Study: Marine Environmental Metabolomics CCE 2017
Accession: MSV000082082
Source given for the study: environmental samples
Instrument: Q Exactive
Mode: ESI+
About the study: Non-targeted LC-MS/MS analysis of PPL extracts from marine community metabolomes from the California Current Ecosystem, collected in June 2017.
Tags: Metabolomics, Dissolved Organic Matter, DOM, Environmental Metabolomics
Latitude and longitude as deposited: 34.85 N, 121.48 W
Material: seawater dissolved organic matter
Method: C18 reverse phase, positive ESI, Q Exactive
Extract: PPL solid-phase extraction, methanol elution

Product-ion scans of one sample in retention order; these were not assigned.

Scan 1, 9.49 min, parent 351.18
81.0702 14
107.0856 14
109.1014 15
119.0855 20
121.1013 15
133.1009 17
157.1016 18
159.1168 15
171.1169 21
185.1327 16
199.1116 18
203.1062 13
213.1282 22
217.1225 13
231.1021 13
231.1382 16
241.1233 20
245.1536 16
255.1382 13
259.1334 19
273.1486 22
291.1572 31
301.1783 14
307.1878 15
316.1985 35
333.1702 16
333.2088 17
351.1808 100

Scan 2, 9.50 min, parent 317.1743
105.0701 13
107.0853 7
119.0852 9
133.1014 7
143.0340 8
145.1014 9
157.1017 9
171.1169 8
173.1321 8
185.1331 8
197.1327 10
211.1112 8
211.1476 8
225.1292 8
225.1633 8
239.1434 9
243.1382 8
243.1740 10
253.1584 8
257.1161 10
257.1533 12
271.1693 19
271.2046 7
281.1536 7
285.1488 8
299.1637 23
299.2003 12
317.1737 100

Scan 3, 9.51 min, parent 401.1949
81.0701 5
83.0857 3
93.0701 7
95.0856 6
105.0699 5
107.0856 7
109.0650 6
109.1015 5
119.0858 7
121.1013 6
130.0499 5
131.0855 5
133.1015 5
135.0806 5
157.1015 7
159.1168 4
169.1012 5
171.1170 6
185.0958 3
189.0912 5
225.1278 5
253.1225 4
281.1526 4
341.1765 4
357.2050 7
369.1711 9
383.2203 6
401.1942 100

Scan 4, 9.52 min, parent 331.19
81.0701 12
93.0701 15
95.0856 14
105.0701 13
107.0857 12
119.0857 14
121.1013 11
133.1012 13
145.1014 11
157.1008 14
159.1171 12
171.1172 17
183.1172 17
187.1120 12
197.1322 14
203.1064 13
211.1118 17
225.1277 11
229.1227 16
239.1070 12
253.1591 15
267.1743 12
271.1335 15
271.1694 23
285.1851 21
299.1638 18
313.1796 31
331.1900 100

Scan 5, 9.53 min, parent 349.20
95.0854 29
107.0858 35
119.0854 33
121.1013 24
123.1168 24
133.1011 29
149.0965 28
151.1119 51
157.1021 29
159.1168 28
173.1331 28
183.1166 33
187.1122 36
229.1223 34
243.1376 34
253.1574 31
257.1532 25
271.1694 42
285.1841 34
289.1476 34
289.1799 33
299.1634 29
303.1950 31
313.1792 28
317.1381 35
317.1751 45
331.1901 61
349.2003 100

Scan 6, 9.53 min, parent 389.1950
93.0701 6
95.0855 6
105.0699 6
107.0855 6
119.0856 6
121.1012 5
133.1012 6
135.0805 6
145.1012 5
147.0801 6
157.1015 9
159.1170 7
173.0962 6
183.1170 6
187.1118 6
209.1331 6
213.1270 5
237.1280 6
251.1426 6
269.1522 6
311.1644 9
311.2001 7
315.1583 7
329.1747 9
357.1694 10
371.1840 7
371.2243 6
389.1941 100

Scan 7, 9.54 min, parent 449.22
81.0702 6
93.0700 13
95.0856 13
99.0439 5
105.0700 10
107.0859 11
109.0650 5
109.1015 11
119.0858 14
121.1013 14
131.0856 6
133.1012 5
135.0805 12
145.1014 11
147.0810 11
149.0960 9
157.1017 6
159.1171 13
161.0965 12
171.1174 6
191.1065 10
209.1332 6
213.1275 5
339.1599 5
353.2107 6
417.1906 16
447.3464 11
449.2234 100

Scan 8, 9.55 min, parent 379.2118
93.0698 78
95.0856 87
105.0699 62
107.0858 94
119.0855 91
121.0648 61
121.1012 60
131.0860 73
133.1012 86
157.1013 67
159.0809 61
159.1174 73
173.0964 64
185.1327 71
199.1117 66
217.1226 61
227.1065 63
241.1228 60
255.1378 64
269.1534 92
283.1688 74
287.1644 76
301.1795 94
329.1753 100
343.1521 62
347.1827 94
361.2033 67
379.2104 96

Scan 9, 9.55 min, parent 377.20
93.0700 53
105.0699 52
107.0855 57
119.0856 49
135.0807 56
157.1015 52
159.1172 49
169.1012 47
185.1328 49
197.0965 52
197.1327 46
211.1480 47
215.1075 53
225.1279 59
239.1438 53
243.1380 52
257.1539 52
267.1377 48
271.1696 57
281.1537 50
285.1481 72
299.1640 100
313.1789 47
317.1750 48
327.1590 63
345.1694 85
345.2070 62
359.1857 72

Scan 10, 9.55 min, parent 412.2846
81.0702 17
93.0701 29
94.0652 17
95.0493 20
95.0857 21
96.0809 45
105.0700 20
107.0857 20
108.0810 16
109.1013 23
112.0758 100
119.0856 45
121.1014 19
124.0759 18
133.1015 22
136.0760 22
145.1013 27
147.1169 22
157.1015 21
159.1175 22
169.1012 16
171.1174 19
188.1071 26
204.1019 32
269.1906 23
363.1811 23
371.1861 26
394.2745 43

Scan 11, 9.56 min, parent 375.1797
81.0701 9
93.0700 7
105.0701 8
107.0856 9
119.0856 10
131.0857 8
133.1013 9
143.0859 7
149.0963 9
171.1170 8
183.1172 8
187.1116 7
195.1184 7
197.1328 7
209.1329 9
237.1279 7
241.1229 7
255.1389 7
255.1745 7
269.1532 9
283.1328 7
297.1487 10
315.1591 8
315.1952 7
343.1528 10
343.1925 9
357.2066 14
375.1782 100

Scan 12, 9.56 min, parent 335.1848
95.0855 27
107.0858 22
121.1013 22
133.1015 21
145.1016 35
157.1016 24
159.1172 34
161.0959 27
171.1171 24
173.0963 26
173.1330 23
187.1479 22
197.1335 26
201.1274 25
215.1073 26
215.1436 26
229.1225 25
229.1593 24
243.1015 26
243.1382 38
257.1534 41
275.1279 25
275.1638 44
289.1797 27
303.1582 36
317.1741 36
317.2123 23
335.1837 100

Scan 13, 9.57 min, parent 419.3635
81.0701 15
93.0700 14
95.0857 16
105.0700 83
107.0855 21
117.0699 29
119.0856 20
121.1014 16
123.0806 17
131.0858 39
133.1012 15
143.0856 18
145.1014 29
157.1015 19
159.1169 17
169.1012 14
173.1324 16
183.1171 17
197.1329 15
211.1116 15
281.1165 15
281.1534 19
295.1686 15
383.1832 16
384.3266 100
387.1805 24
401.2347 16
401.3528 29

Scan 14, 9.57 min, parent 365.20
81.0701 50
95.0856 53
105.0699 55
107.0856 61
109.1014 47
121.1013 46
123.0804 52
133.1012 62
145.1015 45
147.1173 56
159.0807 46
161.0963 47
171.1176 72
185.1331 58
187.1122 46
213.1274 69
217.1223 45
227.1435 71
241.1228 58
245.1541 58
255.1381 62
273.1488 62
287.1644 88
305.1747 50
315.1587 64
333.1690 100
347.1874 48
365.2050 77

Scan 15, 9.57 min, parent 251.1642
119.0856 3
131.0857 7
145.1014 10
147.1169 2
173.1327 47
191.1433 9
219.1384 100
251.1640 6

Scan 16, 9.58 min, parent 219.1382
91.0547 4
93.0701 4
105.0700 10
107.0855 4
117.0700 4
119.0859 13
121.0646 4
121.1015 3
131.0855 26
133.1012 10
135.0806 8
145.0652 7
145.1016 32
149.0962 7
159.0806 24
159.1170 33
163.0754 4
173.0966 8
173.1328 86
177.0911 9
177.1271 4
187.0748 4
187.1117 9
191.1068 9
191.1432 14
201.0909 3
201.1275 15
219.1382 100

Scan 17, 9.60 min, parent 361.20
81.0701 14
93.0700 13
95.0856 12
105.0701 13
107.0857 14
119.0855 17
121.1015 15
133.1016 15
157.1014 15
159.1170 14
173.0959 15
197.1328 13
199.1120 12
227.1435 14
241.1225 17
269.1176 13
269.1537 20
283.1332 14
283.1691 22
297.1845 13
301.1447 12
301.1793 19
311.1635 14
315.1960 13
329.1386 12
329.1746 25
343.1904 23
361.2005 100

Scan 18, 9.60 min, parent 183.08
90.9478 4
95.0492 6
105.0336 100
113.9638 64
131.9743 34
141.9587 9
154.9903 4
159.9693 14
183.0806 22

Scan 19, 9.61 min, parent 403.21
81.0700 7
93.0699 10
95.0495 7
95.0856 12
107.0858 11
109.1014 7
119.0859 10
121.0648 9
121.1011 8
133.1014 12
145.1014 12
147.0808 16
147.1174 7
157.1019 9
173.0962 10
175.1114 7
187.1119 7
189.0908 7
197.1327 7
237.1280 8
269.1531 7
293.1541 9
325.1802 12
343.1907 7
357.2070 7
371.1833 13
385.2013 12
403.2106 100

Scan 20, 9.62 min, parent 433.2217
81.0702 83
93.0701 64
95.0856 96
105.0700 67
107.0856 100
109.0650 61
109.1013 39
119.0857 99
131.0858 38
133.1012 78
145.1016 75
147.0804 38
157.1017 69
159.1171 38
171.1172 73
173.0961 62
197.1323 68
213.1279 68
295.1686 74
309.1849 37
355.1903 71
369.2061 52
383.1839 54
383.2267 54
397.2007 71
401.1528 39
415.2083 76
415.2560 37

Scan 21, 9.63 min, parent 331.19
81.0702 11
105.0702 12
107.0859 14
109.1015 10
119.0857 13
133.1016 11
145.1017 13
159.1173 11
171.1170 16
183.1172 15
185.1325 12
197.1319 13
211.1119 16
211.1480 11
225.1278 10
239.1070 12
239.1436 13
253.1230 15
253.1588 12
257.1532 12
271.1330 15
271.1687 24
285.1844 30
295.1688 10
299.1270 10
299.1638 15
313.1792 33
331.1897 100

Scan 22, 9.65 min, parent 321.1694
81.0702 23
95.0856 28
107.0856 33
109.1013 23
119.0855 39
121.1015 23
133.1011 27
139.1118 24
145.1015 35
147.1169 26
157.1013 22
159.1170 34
171.1175 27
173.0968 21
173.1326 27
187.1126 21
201.1269 25
215.1441 24
219.1383 21
229.1229 31
229.1595 24
243.1394 30
247.1325 21
261.1494 25
289.1805 23
303.1588 31
303.1956 37
321.1680 100

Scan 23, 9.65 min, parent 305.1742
81.0702 14
95.0856 15
107.0857 24
119.0857 18
121.1014 16
133.1012 20
145.1013 18
157.1014 23
159.1167 24
171.1172 25
185.0968 15
185.1328 24
189.0908 20
199.1488 17
203.1072 21
217.1230 14
227.1077 17
227.1428 23
231.1385 26
245.1177 16
245.1544 43
259.1693 29
269.1539 16
273.1129 17
273.1487 29
287.1642 39
287.2007 16
305.1730 100

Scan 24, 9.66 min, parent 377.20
93.0700 58
95.0856 81
107.0855 71
109.1012 49
119.0855 54
121.1011 52
133.1011 48
135.1172 89
136.1201 69
145.1015 47
151.0967 53
197.1323 49
199.1122 47
225.1281 54
229.1231 46
239.1434 75
243.1375 50
253.1223 48
257.1537 49
267.1382 55
271.1685 50
281.1536 52
285.1481 72
299.1641 98
317.1751 63
327.1589 50
345.1694 100
359.1866 59

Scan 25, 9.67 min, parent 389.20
81.0702 64
93.0700 74
95.0858 54
107.0856 82
109.0650 73
119.0854 72
121.1012 71
133.1012 82
135.1171 56
145.1014 84
147.0808 57
149.0961 55
159.1172 56
183.1176 55
185.1328 56
187.1121 59
197.1323 55
201.1275 55
269.1534 63
283.1682 68
297.1486 66
311.1638 100
329.1749 80
339.1592 68
339.1968 62
353.1721 55
357.1692 91
371.1818 92

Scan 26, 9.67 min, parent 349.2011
95.0855 27
105.0700 26
107.0856 28
119.0854 34
121.1014 35
133.1013 28
145.1011 28
157.1012 26
159.1169 33
161.0965 26
171.1170 34
173.1328 29
183.1173 30
185.1332 29
187.1121 30
211.1487 30
229.1225 38
229.1593 26
243.1382 30
257.1530 41
271.1693 61
285.1842 29
289.1796 37
299.1633 35
303.1953 27
317.1744 53
331.1903 47
349.1996 100

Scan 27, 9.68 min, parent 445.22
81.0702 15
93.0699 12
95.0854 19
105.0702 12
107.0855 14
109.0648 6
109.1014 16
119.0855 17
121.1013 16
123.0806 11
131.0857 6
133.1014 18
145.1013 15
147.0806 7
147.1173 12
157.1013 13
161.0962 12
163.0758 6
163.1120 7
171.1171 7
173.0956 7
173.1325 11
183.1169 6
189.0918 7
215.1073 11
413.1954 15
427.2530 13
445.2219 100

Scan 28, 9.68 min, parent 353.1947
85.1014 79
95.0858 72
107.0856 96
109.0651 65
109.1014 78
119.0857 97
121.1013 73
123.0806 78
131.0859 70
133.1015 90
145.1015 82
157.1014 70
159.1163 96
169.1011 74
171.1171 67
173.0957 100
173.1327 80
183.1170 60
187.1118 62
187.1488 58
201.0906 79
215.1068 68
215.1429 75
233.1178 57
233.1539 59
243.1379 86
275.1648 66
321.1298 64

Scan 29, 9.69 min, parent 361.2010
93.0700 5
95.0858 4
119.0856 6
121.1015 5
145.1013 5
157.1020 6
159.1171 7
171.1170 7
173.0964 5
183.1173 5
199.1116 5
209.1332 5
227.1068 5
227.1435 6
241.1230 6
255.1739 5
269.1167 5
269.1537 7
283.1688 11
287.1643 5
301.1432 5
301.1796 8
311.1634 5
315.1954 4
329.1742 10
343.1902 7
343.2295 5
361.1996 100

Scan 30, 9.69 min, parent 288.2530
88.0758 53
95.0855 2
106.0864 100
170.1179 3
227.2009 25
270.2432 4
288.2521 16

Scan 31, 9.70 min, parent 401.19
81.0703 7
93.0701 3
95.0494 3
95.0855 7
105.0700 3
107.0857 6
109.0648 5
119.0860 5
121.1014 7
133.1015 3
143.0856 5
145.1014 6
147.1170 3
151.0753 3
161.0965 3
171.1168 3
173.0966 5
175.1116 3
183.1168 5
185.1325 5
213.1280 5
281.1535 6
323.2011 3
341.1749 5
369.1678 6
369.2090 3
383.2217 8
401.1935 100

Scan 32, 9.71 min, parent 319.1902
95.0856 21
107.0856 25
109.1014 20
119.0858 23
121.1013 24
123.1168 24
133.1014 20
135.0805 18
145.1010 20
151.1121 25
159.1174 23
171.1174 26
185.1327 19
199.1123 22
199.1484 23
227.1071 20
227.1430 23
241.1228 19
245.1539 48
259.1324 25
259.1707 27
269.1529 18
273.1850 28
283.1688 21
287.1646 32
301.1800 30
301.2156 28
319.1895 100

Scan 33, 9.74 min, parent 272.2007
158.0966 1
172.1124 1
174.1280 20
197.1329 1
199.1358 14
200.1433 1
214.1593 33
215.1672 6
272.2009 100

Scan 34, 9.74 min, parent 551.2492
91.0543 2
93.0701 4
95.0856 2
107.0856 2
115.0374 2
119.0859 2
133.1011 4
145.1017 2
159.1172 2
230.9935 6
249.0041 4
325.2351 100
341.0526 2
533.2379 5
533.3046 5
551.2436 34

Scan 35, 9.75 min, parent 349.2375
81.0703 64
93.0701 53
95.0857 78
107.0857 57
109.1013 57
119.0856 62
121.1015 54
133.1010 77
135.0809 56
145.1016 65
157.1018 57
159.1172 74
169.1015 54
171.1172 60
173.1327 53
183.1174 56
187.1123 57
197.1328 75
201.1278 55
215.1075 53
229.1235 66
243.1382 60
257.1548 65
271.1693 100
289.1797 59
299.1646 61
317.1753 98
331.1906 93

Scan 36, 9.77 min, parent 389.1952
107.0858 8
109.0649 6
109.1015 6
121.1016 8
133.1015 7
145.1014 6
147.0809 6
147.1172 5
149.0964 7
157.1017 7
159.1170 8
171.1171 6
173.0967 6
183.1171 5
187.1122 6
211.1489 5
223.1131 6
229.1225 6
251.1437 7
255.1385 5
269.1537 8
297.1482 6
311.1640 6
329.1739 6
357.1730 9
357.2074 8
371.1825 10
389.1938 100

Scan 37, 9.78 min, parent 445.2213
81.0702 86
83.0857 55
93.0699 66
95.0856 98
105.0701 72
107.0856 100
109.0650 62
109.1015 74
119.0856 86
121.1014 59
133.1013 73
135.0804 35
145.1011 94
147.1174 69
151.0752 35
157.1020 36
159.1172 81
161.0962 57
171.1171 57
173.0967 36
173.1331 67
185.0968 35
209.1326 52
215.1079 65
265.1569 42
409.1928 35
413.1978 74
427.2491 80

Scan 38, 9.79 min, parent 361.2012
93.0700 13
95.0855 20
105.0700 17
107.0856 16
109.0651 15
119.0857 21
121.1013 14
131.0858 15
145.1014 18
157.1015 21
171.1172 19
183.1172 13
187.1118 14
209.1324 13
227.1434 14
241.1594 14
255.1372 21
269.1533 22
283.1694 33
287.1643 18
301.1429 13
301.1796 29
311.1642 18
315.1958 15
325.1797 13
329.1746 39
343.1918 25
361.2004 100

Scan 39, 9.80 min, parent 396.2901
81.0700 12
91.0544 10
93.0700 29
94.0652 41
95.0492 12
95.0857 11
96.0809 100
105.0701 10
107.0857 15
108.0809 20
109.1013 10
119.0857 17
121.0649 28
121.1013 25
133.1014 12
136.0759 68
145.1013 10
147.1171 12
157.1014 15
159.1172 9
161.1326 9
171.1175 8
175.1122 8
188.1071 29
189.1279 8
269.1904 15
378.2798 39
396.2904 12

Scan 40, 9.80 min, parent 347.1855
93.0701 17
107.0857 15
109.1014 19
119.0855 18
121.1015 17
133.1013 17
135.1169 15
145.1017 13
157.1010 17
171.1170 15
173.0961 17
173.1331 14
185.1326 17
209.1326 15
213.1272 18
227.1082 16
227.1440 21
255.1385 16
269.1543 26
283.1690 22
287.1643 22
297.1486 14
301.1804 15
315.1589 27
315.1959 18
329.1757 18
329.2120 18
347.1842 100

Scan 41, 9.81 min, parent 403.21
81.0701 9
93.0700 11
95.0856 14
105.0702 10
107.0857 16
109.1012 9
119.0857 12
121.1012 9
133.1013 12
135.0807 11
145.1013 10
147.1170 8
149.0965 8
157.1014 11
159.1171 10
161.1330 9
169.1011 8
177.0913 9
189.0911 9
209.1332 8
213.1277 8
311.1640 9
325.1797 12
353.1745 8
367.1885 11
371.1829 15
385.2375 11
403.2097 100

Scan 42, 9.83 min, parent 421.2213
81.0702 70
93.0700 78
95.0491 75
95.0858 66
107.0857 100
109.0649 38
109.1010 71
119.0857 74
121.1017 75
123.0807 36
145.1015 69
149.0961 59
159.0806 36
159.1173 39
171.1168 74
175.1113 40
241.1226 77
269.1543 67
297.1849 65
311.1643 63
329.1754 59
343.1898 65
347.1843 88
361.2028 54
371.1872 67
385.1608 98
385.2019 77
389.1963 37

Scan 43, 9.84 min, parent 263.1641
85.0649 7
105.0698 8
107.0855 7
119.0859 12
121.1012 8
133.1014 14
135.0806 7
143.0858 11
145.1012 8
147.0805 7
147.1170 8
157.1015 19
159.1178 10
161.0963 21
161.1326 8
171.1172 7
175.1119 20
179.1067 8
185.1329 22
189.1279 18
190.1354 6
203.1068 9
203.1433 24
217.1587 13
227.1431 7
231.1382 20
245.1542 25
263.1641 100

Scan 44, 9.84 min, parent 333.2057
91.0543 15
93.0700 16
105.0699 18
107.0855 18
119.0858 22
121.1015 17
133.1013 16
145.1014 16
157.1017 15
159.1171 19
163.1118 27
171.1173 21
173.1332 16
185.1328 19
213.1279 18
227.1439 14
255.1385 15
255.1744 14
259.1328 15
273.1492 22
273.1850 14
283.1696 16
287.2012 15
297.1851 15
301.1431 19
301.1798 18
315.1959 36
333.2087 100

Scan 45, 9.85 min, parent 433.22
81.0702 69
85.0651 38
93.0700 78
95.0856 85
107.0857 65
109.1014 74
119.0855 77
121.1013 34
123.0804 61
133.1015 78
135.0808 34
145.1012 39
147.1176 60
149.0966 40
157.1017 83
159.1172 34
171.1172 65
183.1174 39
185.1327 35
191.1072 37
205.1229 40
225.1276 35
255.1384 41
281.1540 69
295.1686 36
341.1750 71
397.1612 100
401.1954 93

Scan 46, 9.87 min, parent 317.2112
81.0703 19
95.0857 19
105.0700 18
107.0858 22
121.1014 22
133.1015 18
145.1015 20
157.1016 22
159.1175 21
169.1029 20
171.1174 23
173.1326 18
183.1171 26
185.1326 21
197.1324 32
199.1485 21
201.1644 17
211.1482 27
215.1437 22
239.1443 24
243.1389 24
257.1544 35
271.1686 21
271.2070 28
285.1485 27
299.1639 26
299.2001 26
317.2112 100

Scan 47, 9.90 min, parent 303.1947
81.0699 17
95.0856 18
107.0856 15
119.0858 23
123.0806 15
133.1014 19
145.1017 19
149.0601 26
157.1018 19
159.0809 16
171.1172 21
173.0969 20
173.1327 51
175.1122 16
183.1172 22
197.1331 19
201.1269 24
211.1117 14
225.1280 18
229.1229 20
233.1542 17
243.1383 39
243.1747 19
257.1535 17
271.1329 17
285.1489 16
285.1846 43
303.1950 100

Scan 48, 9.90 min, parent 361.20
93.0701 12
105.0701 11
109.1014 12
119.0858 11
121.1016 10
135.0806 10
145.1015 10
157.1011 10
171.1176 10
173.0966 10
195.1169 12
209.1331 10
213.1277 13
223.1483 11
227.1073 11
227.1434 11
241.1225 11
241.1596 11
251.1436 13
269.1537 17
283.1690 19
287.1621 15
301.1437 10
301.1800 18
311.1644 10
329.1749 29
343.1911 21
361.2000 100

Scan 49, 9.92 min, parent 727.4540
81.0701 3
93.0697 2
95.0855 2
107.0857 3
109.0653 3
119.0846 3
136.8687 2
147.1176 2
161.0968 4
184.0737 5
213.8266 3
286.3339 3
387.2631 4
391.4114 3
659.4048 11
677.4185 22
695.4286 100
727.4520 76

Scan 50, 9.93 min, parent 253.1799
81.0339 2
95.0492 3
97.0286 8
119.0855 3
123.0442 8
133.1011 3
137.0964 3
141.0549 44
151.1121 3
179.1070 18
197.1176 100
221.1546 3
253.1804 16

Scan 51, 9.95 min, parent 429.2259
81.0703 67
95.0493 39
95.0856 100
105.0702 81
107.0858 74
109.0651 66
109.1013 96
119.0859 91
121.1013 70
125.0965 35
131.0859 39
133.1017 77
143.0855 35
145.1012 35
147.0802 37
147.1171 37
149.0966 69
157.1015 80
159.0808 36
159.1173 73
161.0964 63
169.1017 64
171.1173 76
185.1328 82
187.1124 70
211.1487 38
217.1225 34
411.2152 34
